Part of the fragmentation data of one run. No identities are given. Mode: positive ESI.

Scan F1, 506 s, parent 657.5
strong (>30%): 655.3 657.3
medium (5-30%): 639.3 640.3 641.3
weak (<5%): 147.1 169.0 254.9 313.3 325.2 342.9 345.2 372.9 401.3 443.7 528.8 547.2 552.2 567.8 582.9 594.4 614.0 638.6 639.9 642.3 650.8 657.4 657.7

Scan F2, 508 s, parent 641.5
strong (>30%): 623.3 624.3 641.3
medium (5-30%): 74.6 91.0 139.0 149.1 159.0 226.9 302.9 312.3 333.9 392.7 432.2 436.8 447.9 536.2 562.5 602.3 606.9 609.3 623.4 625.3 627.0 632.4 639.3 639.9 641.5

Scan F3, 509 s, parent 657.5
strong (>30%): 657.3
medium (5-30%): 639.3 640.3
weak (<5%): 158.9 200.9 227.0 248.1 250.2 264.9 271.0 271.2 294.2 346.2 359.2 367.3 473.9 519.3 520.6 535.9 567.6 621.3 637.7 641.3 652.3 655.3 655.4 655.4 657.9

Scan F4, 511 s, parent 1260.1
strong (>30%): 623.3 624.3 639.3 641.3 642.3
medium (5-30%): 353.1 436.9 469.0 486.1 521.4 588.0 613.4 625.3 625.4 627.8 638.3 640.3 641.4 642.2 642.4 643.3 643.5 644.3 645.3 894.3 1158.7 1168.8 1257.9

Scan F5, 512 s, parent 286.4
strong (>30%): 286.3
medium (5-30%): 95.5 128.6 143.1 144.5 189.1 220.9 258.1 268.3 269.2 282.5 286.2
weak (<5%): 284.3

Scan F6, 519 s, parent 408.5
strong (>30%): 221.2 250.2 266.2
medium (5-30%): 134.1 165.1 178.1 181.0 193.1 220.2 222.1 226.9 236.2 237.2 239.2 248.2 251.1 251.2 267.2 281.9 297.3 342.2 354.2 362.3 362.6 371.2 405.4 406.3 408.3

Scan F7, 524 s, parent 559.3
strong (>30%): 559.1
medium (5-30%): 48.8 54.1 95.1 172.1 175.1 200.9 206.1 220.9 226.9 288.9 293.0 294.9 299.6 352.9 411.4 424.9 425.9 437.2 449.8 457.2 464.6 485.8 494.9 505.9 537.4 559.4 559.6

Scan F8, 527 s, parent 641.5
strong (>30%): 641.3
weak (<5%): 159.0 294.9 330.1 363.0 373.2 433.8 437.2 437.9 484.5 495.9 527.6 536.2 547.4 548.8 558.0 576.0 587.0 595.9 597.6 616.3 616.6 618.8 633.7 639.3 639.5 641.4

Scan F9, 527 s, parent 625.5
strong (>30%): 625.3
medium (5-30%): 217.1 220.2 229.1 243.1 252.2 288.9 330.1 356.9 486.9 537.9 559.3 623.8
weak (<5%): 227.0 291.6 339.7 341.1 352.9 404.9 440.3 444.2 499.2 537.2 553.4 614.2 617.0 619.7 622.3

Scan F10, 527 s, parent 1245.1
strong (>30%): 641.3 642.3
medium (5-30%): 643.3 644.3
weak (<5%): 227.0 636.6 639.3 642.2 643.4 645.3 724.2 893.3

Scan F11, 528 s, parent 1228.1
strong (>30%): 625.3 626.3
medium (5-30%): 627.3
weak (<5%): 624.3 625.1 628.3

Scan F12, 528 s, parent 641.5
strong (>30%): 641.3
weak (<5%): 226.9 243.9 288.9 296.2 301.2 314.8 348.7 358.1 382.2 397.7 414.2 437.2 476.8 507.4 515.5 536.2 549.0 591.8 594.9 619.7 621.3 628.0 639.2 639.3 641.4 641.5 641.5

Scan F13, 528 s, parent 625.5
strong (>30%): 625.3
medium (5-30%): 64.3 103.0 220.9 226.9 269.3 288.9 311.3 327.1 340.4 342.9 384.3 413.2 416.1 463.3 464.8 498.3 512.3 555.2 623.3 623.4
weak (<5%): 623.4

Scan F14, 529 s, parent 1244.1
strong (>30%): 641.3 642.3
medium (5-30%): 643.3
weak (<5%): 625.3 644.3 645.3

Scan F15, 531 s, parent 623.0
strong (>30%): 105.1 226.9 235.1 330.1 340.4 355.8 363.9 371.2 402.8 421.2 422.2 434.2 445.2 468.9 497.2 498.3 509.9 510.0 522.6 534.8 535.9 556.8 557.8 559.8 598.1 620.3 622.9 623.4

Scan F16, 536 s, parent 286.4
strong (>30%): 284.3 286.3
medium (5-30%): 220.9 248.2 286.3
weak (<5%): 116.8 122.1 127.1 141.1 146.1 166.9 177.4 179.0 187.2 194.8 199.6 213.1 216.2 220.0 225.9 240.2 243.9 244.6 247.2 250.2 260.9 265.5 268.3

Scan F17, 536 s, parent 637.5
strong (>30%): 147.7 159.0 164.2 226.9 228.0 250.1 288.9 357.2 360.2 362.9 364.9 389.9 430.2 430.9 437.2 444.2 446.2 498.9 600.3 607.9 634.4 635.4 637.3
medium (5-30%): 445.2 634.4

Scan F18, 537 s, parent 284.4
strong (>30%): 284.3
medium (5-30%): 77.3 241.0
weak (<5%): 46.7 103.4 109.1 124.2 134.0 135.1 137.1 139.1 145.1 147.1 150.7 160.1 204.0 220.6 223.2 225.7 243.0 243.2 243.7 246.3 253.1 272.8 282.3 284.2 284.4

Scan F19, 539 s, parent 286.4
strong (>30%): 284.3 286.3
weak (<5%): 49.6 95.1 99.1 110.8 166.1 179.4 179.9 189.8 202.9 213.9 216.3 220.9 235.9 239.6 242.1 243.9 247.1 253.8 260.4 268.1 268.3 284.0 284.2 286.2 286.2 286.8

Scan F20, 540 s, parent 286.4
strong (>30%): 286.3
medium (5-30%): 220.9 284.3 284.3 286.3
weak (<5%): 91.0 108.1 116.1 125.1 129.6 135.8 165.5 194.1 198.0 199.3 205.1 209.2 209.7 218.8 226.9 243.1 259.4 262.9 264.1 266.3 269.3 280.0 286.2

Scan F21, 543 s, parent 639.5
strong (>30%): 639.3
weak (<5%): 135.0 159.0 214.0 277.1 289.3 310.1 312.4 423.3 424.0 467.3 473.3 473.7 481.2 502.7 540.9 544.3 560.9 570.1 587.4 603.7 609.0 622.5 633.6 634.1 637.2 639.6 639.9

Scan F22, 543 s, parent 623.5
strong (>30%): 623.3
medium (5-30%): 105.1 159.0 218.1 227.0 236.1 276.4 301.1 321.1 329.1 352.9 380.1 382.3 399.8 412.8 442.5 479.8 553.4 554.7 569.1 621.8 623.4 623.7
weak (<5%): 601.3 602.3 620.3 621.5

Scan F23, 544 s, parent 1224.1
strong (>30%): 623.3 624.3
medium (5-30%): 226.9 625.3 626.3 747.5
weak (<5%): 150.1 159.0 160.0 201.0 242.9 366.7 506.2 588.6 610.3 616.3 622.3 622.6 624.5 625.6 629.3 646.3 855.8 946.8 954.5 985.8 1079.9 1190.2

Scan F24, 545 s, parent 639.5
strong (>30%): 639.3
weak (<5%): 159.0 194.1 203.5 227.0 230.1 266.5 278.1 281.1 292.9 296.2 337.1 362.9 366.0 427.0 432.9 450.9 500.3 500.6 501.0 519.3 573.8 586.3 606.9 608.4 621.4 636.9 637.3

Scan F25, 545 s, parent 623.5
strong (>30%): 623.3
medium (5-30%): 105.1 106.1 159.0 175.1 220.9 226.9 231.1 232.9 267.1 283.2 287.2 305.2 321.6 336.7 336.9 349.3 352.9 359.2 362.9 382.3 416.6 484.8 491.0 558.8 560.3 620.5 621.4

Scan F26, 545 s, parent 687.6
strong (>30%): 687.3
medium (5-30%): 159.0 218.9 225.1 262.9 331.2 332.8 362.9 371.2 389.8 401.2 405.2 461.9 487.0 505.1 505.3 533.2 546.5 674.3 685.2
weak (<5%): 473.8 483.9 499.8 640.3 646.3 685.3

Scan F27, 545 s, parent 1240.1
strong (>30%): 639.3 640.3
medium (5-30%): 102.5 227.0 231.1 424.9 426.3 446.0 487.9 566.8 571.0 617.2 640.4 641.3 642.3 742.7 797.3 844.5 987.2 992.8 1178.8 1210.2
weak (<5%): 73.9 228.0 538.5 641.1 823.7 1048.0

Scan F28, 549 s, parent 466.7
strong (>30%): 466.5
weak (<5%): 63.7 135.1 147.3 176.9 192.9 219.2 231.1 242.3 262.2 273.2 290.3 330.9 353.3 353.6 355.0 386.3 387.0 387.3 400.3 403.1 429.3 430.4 445.4 446.4 452.0 466.3 466.8

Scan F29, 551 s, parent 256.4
strong (>30%): 256.3
weak (<5%): 48.5 61.2 74.8 83.8 97.1 108.3 109.1 112.1 130.8 139.1 147.1 156.9 166.2 180.1 187.1 203.9 205.0 205.1 215.0 215.9 216.1 230.2 232.0 233.1 237.2 243.1 256.7

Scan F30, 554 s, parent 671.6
strong (>30%): 671.3
medium (5-30%): 566.2
weak (<5%): 159.0 187.2 227.0 242.9 307.1 329.7 346.2 362.9 388.2 404.3 430.9 442.9 450.8 461.2 489.8 498.9 567.2 568.2 617.5 621.3 640.3 641.3 641.4 668.3 670.0 671.7

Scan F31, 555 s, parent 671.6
strong (>30%): 671.3
medium (5-30%): 226.9 252.9 461.2 524.4 566.2 567.2 569.8 640.3 640.5 649.8 669.5
weak (<5%): 68.8 152.1 157.0 159.0 230.1 262.9 344.3 399.9 430.9 468.9 494.8 536.8 551.2 582.2 663.6 669.7

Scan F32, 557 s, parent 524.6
strong (>30%): 522.6 524.4 524.9
medium (5-30%): 65.9 81.4 174.1 232.1 254.3 272.2 381.3 387.9 388.8 456.9 477.8 495.3 524.6 524.9

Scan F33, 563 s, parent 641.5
strong (>30%): 641.3
medium (5-30%): 226.9 639.3
weak (<5%): 62.4 220.9 232.1 243.2 243.2 243.9 263.3 301.2 352.9 371.2 438.8 439.0 441.3 478.3 509.2 514.4 555.8 578.9 584.3 599.8 632.6 634.9 639.2 639.4 641.5

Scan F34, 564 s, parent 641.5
strong (>30%): 641.3
medium (5-30%): 639.3
weak (<5%): 199.1 227.0 241.2 261.8 278.2 283.3 285.9 290.3 306.9 353.2 362.9 374.8 381.7 405.3 428.2 481.0 504.8 507.2 573.4 587.3 590.6 618.9 623.6 625.5 638.7 638.9

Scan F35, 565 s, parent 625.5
strong (>30%): 625.3
medium (5-30%): 181.1 189.1 216.9 220.9 226.9 263.1 267.6 270.0 286.9 288.6 288.9 322.9 330.1 354.9 356.9 376.8 424.9 430.9 446.9 451.3 478.3 486.6 492.9 493.8 510.7 555.4 625.4

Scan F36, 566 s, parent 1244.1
strong (>30%): 641.3 642.3
medium (5-30%): 639.3 643.3 644.3
weak (<5%): 205.2 226.9 269.0 277.1 422.3 424.9 428.9 430.9 468.8 529.1 634.9 640.3 642.4 644.4 645.3 702.9 832.0 1116.8 1176.7 1196.2 1197.3 1212.8 1225.8

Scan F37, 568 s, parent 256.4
strong (>30%): 256.3
weak (<5%): 46.3 46.4 65.9 95.1 103.4 114.4 121.0 125.1 126.0 135.1 137.1 145.0 156.9 159.0 173.2 182.0 217.9 229.1 230.9 231.1 235.1 237.2 238.3 239.3 239.9 245.3 254.2

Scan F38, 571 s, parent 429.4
strong (>30%): 218.1 227.0 429.2
medium (5-30%): 159.0 219.1 220.1 228.9 362.9 427.3 429.3
weak (<5%): 71.7 101.2 116.1 134.9 160.0 172.1 217.8 220.2 227.9 291.9 317.6 319.2 319.2 345.9 387.0 398.4 427.2 427.4

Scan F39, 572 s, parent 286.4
strong (>30%): 286.3
medium (5-30%): 52.7 163.1 180.2 194.2 220.9 280.4 284.3 284.3 286.1
weak (<5%): 97.1 139.5 199.1 279.6 286.6

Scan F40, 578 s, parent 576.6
strong (>30%): 576.4 576.9
medium (5-30%): 159.0 226.9 279.2 304.9 374.9 442.9 573.9 574.4 576.3 577.0
weak (<5%): 216.9 265.2 267.1 276.2 301.2 318.2 335.3 380.3 437.9 439.7 441.9 452.8 537.3 540.4 551.8 565.4

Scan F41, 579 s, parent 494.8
strong (>30%): 494.6
medium (5-30%): 159.0 164.1 169.2 195.0 227.0 229.1 235.1 263.1 288.9 289.9 294.9 295.2 356.9 357.1 357.4 362.9 377.2 378.1 381.2 395.3 403.8 491.0 491.3 492.5 492.5 492.7 494.6

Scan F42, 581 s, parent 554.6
strong (>30%): 554.4 554.9
medium (5-30%): 227.0 298.2 344.1 543.9 547.7 551.9 552.4 554.5
weak (<5%): 115.1 220.9 223.1 284.0 299.0 322.1 398.9 416.9 417.2 418.9 424.8 484.7 540.7 543.4 551.3 551.6 552.6 554.2

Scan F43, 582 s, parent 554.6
strong (>30%): 554.4 554.9
medium (5-30%): 144.1 226.9 330.2 414.9
weak (<5%): 190.9 217.0 280.9 301.2 336.9 344.9 359.8 417.2 430.9 502.3 524.4 525.3 529.0 531.7 540.3 544.9 551.4 551.8 551.9 552.4 554.7 555.0

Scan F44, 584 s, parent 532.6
strong (>30%): 532.4 532.9
medium (5-30%): 117.5 144.1 159.0 177.1 226.9 227.0 232.1 254.6 263.0 289.1 298.2 299.2 320.2 351.2 395.2 438.8 453.8 521.4 521.9 527.3 529.4 529.9 530.5 532.5
weak (<5%): 211.1 314.7

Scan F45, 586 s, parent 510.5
strong (>30%): 510.3 510.8
medium (5-30%): 227.0 306.9 342.2 371.2 442.9 462.8 507.3 507.9 508.6 510.6
weak (<5%): 166.1 166.6 177.1 185.1 187.1 242.9 268.9 276.7 373.1 407.6 446.3 473.1 499.4 508.4 508.6 508.8

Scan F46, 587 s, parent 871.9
strong (>30%): 226.9 533.3 592.3 593.3 594.3
medium (5-30%): 97.4 109.3 159.0 228.0 242.9 271.0 362.9 388.9 430.9 445.1 460.1 466.2 466.5 492.2 499.9 561.8 595.3 636.4 689.2 712.3 807.6 871.6 871.8

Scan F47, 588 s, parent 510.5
strong (>30%): 508.6 510.3 510.8
medium (5-30%): 227.0 306.9 397.2 499.4 508.5 510.6
weak (<5%): 109.1 173.1 192.5 193.1 195.7 220.0 317.2 318.2 322.7 343.2 371.2 373.2 377.2 444.9 461.2 471.0 499.8 499.9 510.5

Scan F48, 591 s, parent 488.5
strong (>30%): 488.3
medium (5-30%): 200.9 216.9 227.0 228.0 320.7 351.2 351.7 352.8 451.0 463.8 468.9 477.8 485.3 485.9 486.5 488.8

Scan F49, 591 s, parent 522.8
strong (>30%): 522.6
medium (5-30%): 97.0 145.6 184.9 185.9 232.1 235.4 249.1 260.9 262.8 270.9 271.5 275.6 283.2 320.9 346.8 371.2 436.7 443.0 446.3 450.9 479.2 488.3 488.8 494.3 520.4 520.6 522.5

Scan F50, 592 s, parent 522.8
strong (>30%): 522.6
medium (5-30%): 190.9 211.1 309.1 318.9 320.9 388.8 463.4 479.4 488.3 488.8 496.3
weak (<5%): 159.0 177.1 184.9 225.1 226.9 227.9 243.9 310.1 385.2 386.8 413.3 421.6 435.9 460.3 520.7 523.2

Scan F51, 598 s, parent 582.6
strong (>30%): 582.4 582.9
medium (5-30%): 159.0 174.2 220.1 226.9 242.9 277.1 284.8 305.2 315.2 378.9 381.1 410.5 444.9 445.9 446.9 447.9 493.7 513.8 514.8 515.8 515.9 549.9 553.4 571.9 573.9 582.3

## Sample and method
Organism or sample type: Cyanobacteria
Instrument: maXis
Preparation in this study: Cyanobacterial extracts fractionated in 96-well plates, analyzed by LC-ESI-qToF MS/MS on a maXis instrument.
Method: LC-ESI-qToF MS/MS, maXis
Title: Cyanobacteria
Accession: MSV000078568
